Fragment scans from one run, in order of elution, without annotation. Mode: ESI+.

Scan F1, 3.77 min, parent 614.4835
89.016:564 131.035:37 133.050:999 134.054:66 177.083:502 178.087:37 221.113:92 283.157:45 327.188:41 371.217:64 415.246:420 416.249:70 611.349:90 614.484:37

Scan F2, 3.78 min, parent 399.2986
148.990:999 149.994:67 239.072:78 240.080:448 241.083:77 252.046:107 266.063:138 267.071:151 268.078:298 269.084:80 296.112:94 314.123:66 369.182:105 399.299:898

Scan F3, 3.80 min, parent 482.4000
85.056:79 89.015:809 107.030:81 117.031:133 133.050:999 134.054:106 145.068:240 151.062:67 177.083:391 195.095:126 239.129:184 283.158:428 284.162:75 479.257:63

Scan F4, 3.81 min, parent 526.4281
71.038:51 85.056:80 89.016:403 133.050:999 177.083:413 183.183:66 221.116:49 239.127:77 327.186:234 328.191:50 509.399:74 523.282:105 524.341:80 524.844:48

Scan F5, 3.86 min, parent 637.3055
147.083:82 239.025:47 295.093:22 337.010:333 338.013:44 393.076:392 394.080:69 469.111:81 525.176:408 526.179:114 581.241:999 582.244:327 583.247:63 637.305:253

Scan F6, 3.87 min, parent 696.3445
337.009:100 393.076:188 394.080:22 469.116:30 525.177:262 526.181:87 581.242:999 582.244:282 583.248:50 637.306:605 638.310:213 639.310:28 659.288:638 660.291:111

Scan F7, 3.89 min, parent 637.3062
337.009:404 341.199:249 393.075:364 469.111:94 525.176:416 526.181:110 581.242:999 582.246:342 621.312:418 622.317:158 633.460:131 634.459:984 635.461:341 637.305:232

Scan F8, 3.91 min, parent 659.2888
111.039:80 133.052:102 144.017:81 177.086:80 495.260:101 551.335:90 607.383:100 639.313:127 656.373:95 656.441:92 657.338:100 657.385:207 657.443:165 659.286:999

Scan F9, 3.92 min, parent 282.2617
83.040:131 95.043:61 97.022:79 97.059:101 100.034:75 121.063:91 123.045:75 134.061:239 240.248:62 250.103:63 264.119:362 265.126:379 280.152:999 282.263:84

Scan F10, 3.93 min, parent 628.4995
85.057:125 89.016:673 117.053:102 133.051:999 177.082:403 197.199:104 221.114:120 325.255:126 327.214:153 329.292:83 415.245:97 611.463:119 626.448:86 628.499:102

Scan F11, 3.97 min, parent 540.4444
72.999:219 223.040:631 224.042:257 225.020:656 284.993:999 285.992:340 286.990:282 299.045:899 300.045:379 301.043:262 303.003:238 355.057:781 356.058:667 357.055:472

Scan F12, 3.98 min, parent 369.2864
72.999:80 91.013:33 117.032:26 119.048:24 167.024:42 266.980:46 268.960:75 283.012:43 284.992:199 285.995:41 299.046:101 300.047:22 303.002:48 369.286:999

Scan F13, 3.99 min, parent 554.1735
223.040:797 224.042:157 225.020:674 226.020:211 284.992:669 285.990:155 299.046:999 300.046:260 301.042:196 355.057:839 356.060:344 373.074:157 551.632:252 552.316:185

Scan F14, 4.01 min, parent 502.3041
97.022:16 109.061:25 123.006:17 137.023:15 181.055:20 193.057:22 197.053:30 209.055:27 237.087:40 439.311:38 440.314:34 499.358:35 500.368:20 502.303:999

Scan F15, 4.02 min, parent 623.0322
283.246:64 289.925:55 331.939:90 351.947:70 393.961:143 413.968:104 415.962:101 455.980:137 475.989:174 477.983:314 540.003:873 541.008:87 558.014:246 623.032:999

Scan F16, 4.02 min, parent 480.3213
119.048:521 143.051:48 145.067:59 157.070:350 158.077:110 199.122:163 200.117:467 201.121:97 209.109:54 226.136:999 227.139:148 332.224:126 477.312:128 478.312:59

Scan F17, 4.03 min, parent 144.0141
70.946:24 80.005:24 84.966:52 85.974:61 86.976:25 98.983:39 111.982:425 112.990:999 113.993:104 114.987:45 121.929:100 126.001:313 144.014:298

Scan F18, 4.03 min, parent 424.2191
109.026:321 109.062:472 123.004:407 137.024:440 209.055:349 237.088:520 343.115:323 351.164:425 380.380:397 421.252:999 421.318:418 422.258:583 422.318:379 424.216:604

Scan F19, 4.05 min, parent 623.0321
289.928:58 331.942:99 351.948:87 393.961:192 413.967:92 415.963:92 455.979:161 475.987:164 477.983:280 540.003:875 541.003:91 558.015:259 559.016:42 623.033:999

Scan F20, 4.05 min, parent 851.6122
115.073:7 136.019:7 173.123:8 411.300:8 553.282:11 555.272:5 849.589:13 851.612:999

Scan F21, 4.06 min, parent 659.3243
115.037:106 183.147:45 495.261:28 657.368:20 657.456:999 659.325:151

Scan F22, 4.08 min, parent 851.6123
123.004:11 171.072:13 186.084:28 223.041:12 225.015:10 353.164:14 383.298:10 411.184:15 437.320:19 443.214:15 461.311:11 549.328:13 849.594:207 851.613:999

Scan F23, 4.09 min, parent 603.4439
97.023:49 133.051:66 144.015:35 163.042:48 177.098:135 198.102:49 207.077:59 263.145:102 329.139:41 543.425:41 600.450:80 601.322:34 601.460:120 603.442:999

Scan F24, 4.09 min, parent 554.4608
89.015:658 123.080:125 133.050:999 177.085:240 181.052:229 221.119:131 225.022:148 327.187:267 355.058:129 551.316:142 551.627:559 552.320:246 552.357:179 552.630:153

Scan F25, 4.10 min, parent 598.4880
89.016:325 123.044:333 144.013:653 172.065:315 181.058:368 185.123:300 193.135:310 209.054:371 311.124:374 311.281:343 323.133:268 595.346:621 595.385:694 596.378:999

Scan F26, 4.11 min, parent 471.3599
123.080:30 133.065:22 149.099:31 181.055:23 186.085:38 193.059:23 245.140:21 251.029:30 309.268:24 361.200:21 376.197:36 398.218:39 469.344:199 471.361:999

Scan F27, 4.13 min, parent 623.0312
331.940:104 351.947:65 393.960:182 413.966:107 415.965:102 455.980:166 457.978:59 475.988:155 477.983:350 478.981:45 540.003:846 541.010:116 558.015:258 623.032:999

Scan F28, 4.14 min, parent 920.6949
89.016:413 117.052:145 131.033:107 133.050:999 134.053:92 177.083:603 178.090:105 221.114:105 313.292:102 357.326:126 461.318:170 463.332:135 903.674:94 920.698:482

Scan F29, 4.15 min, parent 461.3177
109.024:7 119.047:7 123.080:7 155.038:24 181.091:19 321.187:27 335.170:35 336.171:9 402.215:15 444.249:8 459.258:11 459.302:10 459.338:12 461.317:999

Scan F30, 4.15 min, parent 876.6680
89.015:424 97.059:94 131.036:85 133.050:999 169.165:69 175.068:170 177.083:405 221.117:138 225.238:81 313.297:195 439.218:89 461.317:159 462.321:110 876.667:393

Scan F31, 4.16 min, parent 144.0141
80.005:44 97.965:22 98.988:24 103.917:31 111.981:376 112.991:999 113.995:53 121.928:146 123.926:26 126.001:244 144.015:246

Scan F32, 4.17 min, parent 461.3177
109.024:15 123.044:10 149.098:8 155.038:18 181.091:19 199.069:9 299.048:12 321.190:38 335.168:45 407.215:14 459.246:16 459.287:15 459.335:19 461.318:999

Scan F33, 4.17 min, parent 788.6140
71.037:73 85.056:101 89.015:391 131.036:63 133.050:999 175.067:64 177.083:422 225.236:62 313.295:154 357.322:100 771.589:146 772.593:71 786.533:77 788.613:215

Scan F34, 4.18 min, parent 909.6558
907.639:999 909.654:932

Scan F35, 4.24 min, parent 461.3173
111.005:11 123.044:23 138.030:14 141.094:34 179.041:11 181.089:13 197.050:14 321.189:193 322.193:28 335.168:29 362.212:10 459.296:29 459.375:10 461.318:999

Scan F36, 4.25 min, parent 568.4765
89.015:505 109.064:501 125.057:475 133.049:494 144.016:501 163.119:457 191.150:398 199.139:472 310.298:877 311.291:439 351.161:575 565.367:792 566.374:999 566.442:726

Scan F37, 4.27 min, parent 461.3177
99.039:17 123.005:22 123.043:18 125.020:18 133.065:17 141.093:48 195.032:19 255.099:17 299.043:18 321.189:265 322.192:92 335.171:35 459.323:39 461.317:999

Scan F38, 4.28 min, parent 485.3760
123.005:117 137.025:64 144.012:54 178.065:59 181.056:113 195.073:96 209.051:84 223.072:72 235.107:56 237.091:53 483.253:106 483.297:94 483.362:396 485.374:999

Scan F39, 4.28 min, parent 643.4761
123.003:163 181.058:111 195.073:107 197.052:101 223.070:64 237.089:67 327.167:62 329.135:71 640.447:177 641.298:72 641.382:296 641.445:168 641.506:73 643.477:999

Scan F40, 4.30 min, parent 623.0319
289.926:64 331.938:94 351.947:85 393.960:154 413.967:113 415.961:115 455.980:164 457.976:56 475.988:187 477.982:348 540.003:966 541.007:120 558.014:303 623.032:999

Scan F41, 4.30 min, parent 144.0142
70.947:38 98.985:62 111.983:313 112.990:999 113.989:58 114.987:55 121.928:319 123.928:52 126.001:316 127.006:43 131.925:47 144.014:286

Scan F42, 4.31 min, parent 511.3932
97.022:53 124.051:63 181.056:134 193.057:94 195.075:71 207.079:55 209.052:125 219.076:54 235.075:77 325.142:54 509.250:97 509.305:310 509.362:55 511.392:999

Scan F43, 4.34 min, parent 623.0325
274.914:59 331.940:106 351.947:125 393.961:145 413.968:111 415.962:138 455.982:189 475.987:153 477.984:354 540.002:999 541.007:141 558.015:393 559.019:82 623.031:958

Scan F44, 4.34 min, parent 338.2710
95.044:45 97.058:38 109.062:37 111.074:37 134.062:85 256.244:999 257.249:151 279.106:46 298.294:973 299.300:209 336.178:67 336.219:251 336.318:40 338.272:267

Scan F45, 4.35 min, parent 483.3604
113.020:72 123.003:194 124.050:139 173.051:74 179.076:111 186.080:70 235.109:84 237.089:191 255.107:67 271.097:76 480.259:97 481.264:246 481.385:189 483.359:999

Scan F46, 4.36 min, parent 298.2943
111.042:50 111.077:57 121.064:69 122.038:79 123.039:118 125.061:55 131.048:50 137.058:49 147.085:51 151.079:82 171.083:89 214.197:52 298.293:999

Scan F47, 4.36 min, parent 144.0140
70.945:38 71.956:25 80.003:21 98.986:31 111.982:344 112.990:999 113.992:76 114.987:65 121.928:185 126.000:238 127.002:32 144.014:284

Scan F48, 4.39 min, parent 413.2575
109.061:71 123.040:66 141.057:72 183.031:72 188.988:199 223.070:272 237.088:110 301.126:699 302.127:103 319.138:83 357.144:73 371.145:141 411.335:243 413.258:999

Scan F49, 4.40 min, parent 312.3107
74.048:91 88.030:31 95.043:25 102.050:50 121.062:36 122.061:32 123.041:35 181.054:32 182.058:26 209.094:32 228.209:31 237.165:29 253.111:27 312.311:999

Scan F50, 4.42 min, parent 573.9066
89.015:695 123.005:208 133.049:999 166.062:289 173.049:208 177.082:298 209.050:306 237.086:263 251.104:210 377.200:367 571.264:251 571.301:422 571.366:340 571.424:669

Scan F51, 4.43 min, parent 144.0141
80.002:34 84.966:69 97.962:35 98.983:58 111.983:367 112.990:999 114.988:55 121.929:324 123.928:31 126.001:318 127.006:30 144.014:223

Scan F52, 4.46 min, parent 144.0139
111.983:354 112.990:999 113.994:54 114.984:44 121.929:266 123.925:47 126.003:130 131.925:29 144.013:254

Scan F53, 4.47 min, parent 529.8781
95.043:28 123.004:62 163.079:30 191.074:29 200.211:26 205.172:27 209.051:44 329.141:27 359.211:26 417.243:36 527.237:38 527.280:32 527.387:999 528.271:26

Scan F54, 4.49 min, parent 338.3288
83.041:549 95.042:214 97.023:216 97.058:259 109.060:316 121.063:393 125.060:245 135.081:628 149.099:268 256.248:295 279.103:212 284.279:999 303.287:312 338.330:731

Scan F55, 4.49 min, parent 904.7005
87.000:81 89.016:339 117.053:164 133.051:999 141.131:88 169.165:124 177.083:572 221.114:166 341.326:143 385.358:119 821.595:76 887.669:106 888.688:94 904.701:379

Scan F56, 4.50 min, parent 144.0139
70.946:53 98.985:42 111.982:455 112.990:999 113.995:81 114.984:62 121.928:271 123.928:73 126.000:296 127.994:47 131.926:32 144.014:289

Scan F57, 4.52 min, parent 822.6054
123.004:13 133.049:13 427.240:13 820.621:14 822.606:999

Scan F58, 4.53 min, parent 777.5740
89.015:5 104.066:5 133.050:12 177.084:6 777.574:999

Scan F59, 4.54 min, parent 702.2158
167.025:149 223.040:425 225.021:235 284.993:429 299.046:672 300.046:179 355.058:999 356.059:301 357.057:196 359.017:574 360.017:183 361.014:118 371.091:193 429.081:195

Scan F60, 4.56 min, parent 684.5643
85.056:107 89.016:636 115.048:81 117.052:76 133.050:999 134.055:72 177.084:365 221.115:118 283.156:71 359.017:97 415.244:75 667.539:148 668.542:92 684.562:126

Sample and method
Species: Pseudo-nitzschia multistriata
Instrument: impact HD
Extract: methanol; C18 solid phase extraction
Material: culture supernatant (exometabolome)
Project: Pseudo-nitzschia multistriata
